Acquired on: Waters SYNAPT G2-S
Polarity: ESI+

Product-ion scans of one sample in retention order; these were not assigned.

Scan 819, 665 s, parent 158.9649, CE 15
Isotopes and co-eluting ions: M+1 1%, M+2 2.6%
m/z	rel_int
156.082	100
146.085	41
135.092	64
129.068	59
121.907	39
119.077	34

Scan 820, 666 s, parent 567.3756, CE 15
m/z	rel_int
567.377	100
561.403	6
545.378	4
544.371	3
515.362	8
513.200	6
485.344	4
465.940	4
456.373	13
455.723	6
427.300	6
423.361	5
406.218	3
369.286	4
369.258	15
366.894	4
314.010	4
310.905	5
297.130	6
260.906	3
226.952	15
211.126	4
198.963	4
173.155	9
158.964	8
125.023	3

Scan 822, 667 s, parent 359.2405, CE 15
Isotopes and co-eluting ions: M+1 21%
m/z	rel_int
359.239	100
353.359	5
346.420	5
320.120	6
312.258	5
297.998	5
292.271	6
288.184	6
273.127	5
268.303	5
255.025	5
250.847	8
250.716	7
241.843	7
219.125	5
211.842	6
210.788	7
199.016	5
178.186	8
174.159	5
165.137	5
153.058	5
131.018	5
124.064	5
120.003	7
116.913	8
113.923	5
106.058	6

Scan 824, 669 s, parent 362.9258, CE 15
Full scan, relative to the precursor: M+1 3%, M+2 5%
m/z	rel_int
346.080	64
343.943	39
323.158	52
318.316	43
266.141	36
255.140	43
250.828	32
223.851	68
222.894	68
205.146	75
194.064	59
169.077	66
158.967	80
143.108	100
120.001	32
112.961	43

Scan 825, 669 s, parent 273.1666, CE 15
m/z	rel_int
273.168	100
257.120	17
244.206	7
241.157	7
232.150	11
231.091	6
227.065	7
226.086	15
203.082	8
201.100	12
177.145	10
171.098	18
161.090	7
159.067	10
147.095	16
147.063	8
124.098	7
121.151	19

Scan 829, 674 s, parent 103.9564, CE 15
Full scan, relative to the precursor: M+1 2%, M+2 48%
m/z	rel_int
104.009	100

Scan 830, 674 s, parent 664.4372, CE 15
m/z	rel_int
618.894	40
588.099	36
530.767	40
528.409	36
510.913	87
483.194	66
477.227	60
464.792	55
448.177	38
425.109	32
413.706	38
413.055	40
394.878	55
372.232	30
327.079	60
326.884	32
326.814	53
312.297	53
259.914	45
254.855	74
205.043	57
200.864	32
195.123	66
190.915	45
184.985	83
175.036	100
174.939	77
122.927	40

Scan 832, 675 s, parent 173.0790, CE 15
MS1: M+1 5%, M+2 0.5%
m/z	rel_int
173.080	39
171.106	100
169.794	39
169.028	41
165.176	37
164.935	73
160.091	50
160.085	39
158.098	51
156.112	85
156.087	37
154.856	63
154.068	70
149.857	39
147.830	41
144.083	37
144.077	38
144.013	37
142.035	48
141.845	41
132.080	80
129.124	46
129.044	61
126.965	41
125.057	37
118.039	41
107.110	48
104.895	71

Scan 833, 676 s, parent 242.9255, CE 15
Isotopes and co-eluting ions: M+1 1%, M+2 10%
m/z	rel_int
202.098	44
185.075	78
184.979	66
184.115	41
176.110	73
172.111	100
156.900	49
154.161	37
148.113	63
148.087	41
147.080	41
137.022	56
124.091	38
124.085	56

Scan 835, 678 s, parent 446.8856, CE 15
m/z	rel_int
407.294	24
405.236	25
400.681	16
400.165	19
390.276	57
379.794	20
373.397	45
369.287	16
317.671	15
266.830	16
254.968	22
250.098	18
234.112	16
226.954	37
201.932	27
191.002	31
174.938	100
111.090	23
107.965	16
106.951	42

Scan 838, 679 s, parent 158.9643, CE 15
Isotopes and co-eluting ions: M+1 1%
m/z	rel_int
156.080	100
148.025	58
146.096	80
118.067	40
105.071	42

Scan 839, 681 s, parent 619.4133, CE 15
m/z	rel_int
573.315	48
555.350	48
553.303	54
551.325	52
547.100	72
512.163	43
470.244	48
426.140	72
409.080	48
402.874	57
389.256	43
370.009	50
357.118	80
348.275	48
340.806	41
330.895	100
324.956	87
322.974	59
310.970	74
301.819	54
280.173	67
264.929	59
258.893	54
232.012	43
223.743	43
192.907	52
175.949	43
126.900	59

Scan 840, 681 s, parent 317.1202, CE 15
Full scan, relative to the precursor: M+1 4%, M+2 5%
m/z	rel_int
317.119	100
307.347	15
279.144	20
276.163	23
275.136	22
261.131	16
249.174	20
228.078	16
202.163	19
175.109	10
173.156	13
163.071	12
162.126	9
161.084	12
160.090	12
154.973	19
149.013	10
118.065	15

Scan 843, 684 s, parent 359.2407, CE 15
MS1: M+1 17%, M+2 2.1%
m/z	rel_int
359.240	100
356.066	4
349.294	5
332.107	5
327.114	3
326.236	4
317.244	8
316.263	8
314.208	3
314.198	7
312.308	3
312.166	6
305.860	4
305.004	4
301.166	3
290.092	4
287.069	3
277.924	4
268.299	4
267.008	6
255.158	4
242.187	6
177.093	5
150.913	5
142.850	3
118.073	5
109.064	4
108.978	4

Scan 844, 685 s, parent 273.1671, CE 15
m/z	rel_int
273.168	100
224.139	22
215.129	45
180.082	18
167.092	43
164.048	23
161.114	25
147.099	31
144.069	31
134.083	20
111.079	36
102.853	19

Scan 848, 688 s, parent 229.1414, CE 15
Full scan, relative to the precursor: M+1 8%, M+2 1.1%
m/z	rel_int
211.922	28
204.030	41
202.127	41
190.115	69
188.084	70
177.112	100
175.152	43
174.915	50
161.105	31
154.107	28
151.037	43
150.123	31
145.088	41
139.110	35
133.077	44
132.067	30
131.073	56
124.087	43
123.000	50
108.055	48
102.957	44

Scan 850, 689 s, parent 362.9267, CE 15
m/z	rel_int
324.243	100
284.162	55
225.216	79
188.031	59
161.022	52
143.919	55

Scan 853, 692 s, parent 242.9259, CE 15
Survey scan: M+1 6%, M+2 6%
m/z	rel_int
228.132	51
226.099	81
218.152	28
215.043	32
205.146	31
187.123	32
187.099	28
175.121	29
162.103	26
161.080	49
160.090	22
158.098	100
158.046	62
143.060	62
133.077	20
133.073	45
132.067	31
124.088	84
117.057	26
107.058	22
105.072	22

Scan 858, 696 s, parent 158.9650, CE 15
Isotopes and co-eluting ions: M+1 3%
m/z	rel_int
148.062	71
142.068	54
141.068	80
131.071	100
116.049	51

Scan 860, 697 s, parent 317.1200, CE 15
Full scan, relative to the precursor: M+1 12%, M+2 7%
m/z	rel_int
317.121	100
274.174	22
247.299	16
236.148	19
194.964	27
190.160	18
188.105	41
186.125	25
137.070	18
134.060	18

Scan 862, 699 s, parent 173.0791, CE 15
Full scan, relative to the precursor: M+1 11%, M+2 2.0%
m/z	rel_int
169.887	45
169.115	36
169.023	43
168.129	75
168.102	36
165.035	48
161.092	34
160.084	34
159.095	64
145.088	49
144.913	45
144.082	73
142.052	39
136.160	50
135.954	93
132.079	100
131.979	32
130.063	89
128.060	55
125.074	43
115.055	57
113.967	39
105.993	43
103.073	34
103.026	41
102.036	61

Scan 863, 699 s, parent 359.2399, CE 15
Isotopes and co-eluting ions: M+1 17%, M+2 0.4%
m/z	rel_int
359.244	61
359.236	100
348.355	5
338.159	4
327.016	6
303.940	4
303.698	7
300.213	4
294.193	4
288.123	6
287.711	5
268.308	4
258.832	7
249.164	6
235.057	14
218.989	5
213.984	5
209.222	7
189.036	5
173.131	8
164.833	4
162.978	4
158.916	5
121.103	4
107.066	4

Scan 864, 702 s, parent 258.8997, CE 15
m/z	rel_int
242.138	74
230.150	56
218.160	42
217.083	63
212.122	65
212.074	67
205.074	46
186.080	49
163.099	42
162.129	63
162.068	42
148.110	53
144.079	100
124.023	35
105.071	37

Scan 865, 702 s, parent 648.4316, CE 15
m/z	rel_int
648.424	100
580.441	8
574.979	4
568.114	5
544.073	5
536.015	5
534.856	9
522.427	5
482.729	4
418.994	4
399.011	3
389.046	7
384.971	3
375.117	8
312.833	3
311.289	3
249.943	7
244.889	12
242.930	3
234.887	3
232.900	3
224.024	4
210.978	5
174.941	4
158.963	3
156.043	3
150.045	3
106.952	3

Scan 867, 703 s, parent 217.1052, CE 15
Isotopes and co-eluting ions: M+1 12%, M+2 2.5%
m/z	rel_int
217.106	56
204.083	21
202.136	51
201.066	21
196.204	35
180.054	44
177.116	100
171.818	32
171.132	42
168.034	48
162.091	25
160.089	27
157.009	51
154.959	35
150.023	29
145.143	27
142.067	36
136.086	20
136.021	22
133.933	30
132.121	26
132.065	30
130.108	35
122.094	33
118.922	26
109.011	23
107.062	35
102.044	23

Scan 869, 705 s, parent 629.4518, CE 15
m/z	rel_int
621.926	71
586.399	27
584.862	85
526.943	55
499.122	75
490.964	35
475.911	29
447.272	35
429.284	55
377.123	58
374.126	27
372.953	35
357.152	33
356.326	31
355.148	27
314.875	25
312.728	67
291.003	27
285.034	35
275.022	71
273.927	36
271.924	38
232.893	51
207.003	100
190.912	85
184.979	51
162.016	40
115.114	27

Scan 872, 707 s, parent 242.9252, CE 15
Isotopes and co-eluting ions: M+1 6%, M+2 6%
m/z	rel_int
235.207	90
235.079	48
229.853	71
226.078	50
215.752	33
212.911	69
204.166	35
203.079	40
196.046	48
189.880	69
187.144	33
187.094	100
173.105	46
171.192	65
170.064	52
156.976	50
156.183	35
155.936	35
150.896	52
146.083	40
145.088	54
144.080	38
143.825	40
134.960	54
132.862	50
124.087	50
121.038	35
101.891	48

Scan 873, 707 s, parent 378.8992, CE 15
m/z	rel_int
352.680	40
351.098	28
333.347	100
326.307	33
300.056	27
277.131	33
238.122	31
227.129	22
206.232	24
195.199	34
147.997	34
141.886	42
132.072	33
107.966	28

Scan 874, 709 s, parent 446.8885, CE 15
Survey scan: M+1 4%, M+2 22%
m/z	rel_int
421.202	36
409.031	40
403.200	24
391.149	34
381.101	37
356.218	39
344.044	27
269.088	23
263.245	46
254.959	21
236.920	32
201.861	21
176.936	39
174.941	24
149.025	52
142.942	33
106.950	100

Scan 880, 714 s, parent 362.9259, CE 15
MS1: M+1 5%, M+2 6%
m/z	rel_int
237.112	71
225.259	68
207.974	65
189.111	47
136.117	71
119.087	100
